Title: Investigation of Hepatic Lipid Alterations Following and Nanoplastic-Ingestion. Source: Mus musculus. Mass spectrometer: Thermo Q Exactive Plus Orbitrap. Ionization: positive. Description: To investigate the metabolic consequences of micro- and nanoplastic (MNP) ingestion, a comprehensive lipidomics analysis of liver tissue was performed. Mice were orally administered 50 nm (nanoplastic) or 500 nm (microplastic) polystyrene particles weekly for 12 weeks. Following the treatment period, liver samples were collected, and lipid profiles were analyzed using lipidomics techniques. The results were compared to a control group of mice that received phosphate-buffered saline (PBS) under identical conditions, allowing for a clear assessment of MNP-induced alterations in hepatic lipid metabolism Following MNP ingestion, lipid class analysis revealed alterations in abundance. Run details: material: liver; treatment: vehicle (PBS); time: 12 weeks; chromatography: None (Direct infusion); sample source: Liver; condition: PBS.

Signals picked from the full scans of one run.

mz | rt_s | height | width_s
384.772 | 662 | 6.9e4 | 2
430.283 | 662 | 5.4e4 | 3
404.219 | 662 | 1.2e5 | 4
400.378 | 662 | 4.2e4 | 4
383.279 | 662 | 4.0e4 | 3
415.282 | 662 | 3.4e4 | 3
409.293 | 662 | 2.9e4 | 5
423.331 | 662 | 1.7e4 | 6
394.207 | 662 | 1.6e4 | 5
384.186 | 662 | 1.5e4 | 3
386.350 | 662 | 1.4e4 | 5
412.342 | 662 | 1.1e4 | 2
397.262 | 663 | 6.5e4 | 2
415.175 | 663 | 4.5e4 | 4
409.147 | 663 | 3.7e4 | 5
408.223 | 663 | 3.3e4 | 5
383.315 | 663 | 3.1e4 | 3
398.290 | 663 | 2.4e4 | 4
393.240 | 663 | 1.2e4 | 4
420.259 | 663 | 5.0e4 | 3
425.269 | 663 | 3.9e4 | 5
381.154 | 663 | 3.4e4 | 4
401.157 | 663 | 2.8e4 | 3
419.204 | 663 | 1.5e4 | 5
399.309 | 663 | 1.4e4 | 6
383.123 | 664 | 4.2e4 | 8
393.172 | 664 | 3.2e4 | 3
403.273 | 664 | 2.7e4 | 8
383.352 | 664 | 1.4e4 | 6
396.394 | 664 | 5.0e4 | 2
384.259 | 664 | 3.9e4 | 3
396.456 | 664 | 1.6e4 | 7
383.183 | 664 | 1.6e4 | 5
402.227 | 664 | 1.6e4 | 6
412.305 | 664 | 1.6e4 | 6
391.232 | 664 | 1.4e4 | 4
383.221 | 664 | 1.1e4 | 4
397.219 | 664 | 8.8e3 | 6
408.259 | 665 | 4.0e4 | 8
392.243 | 665 | 3.4e4 | 3
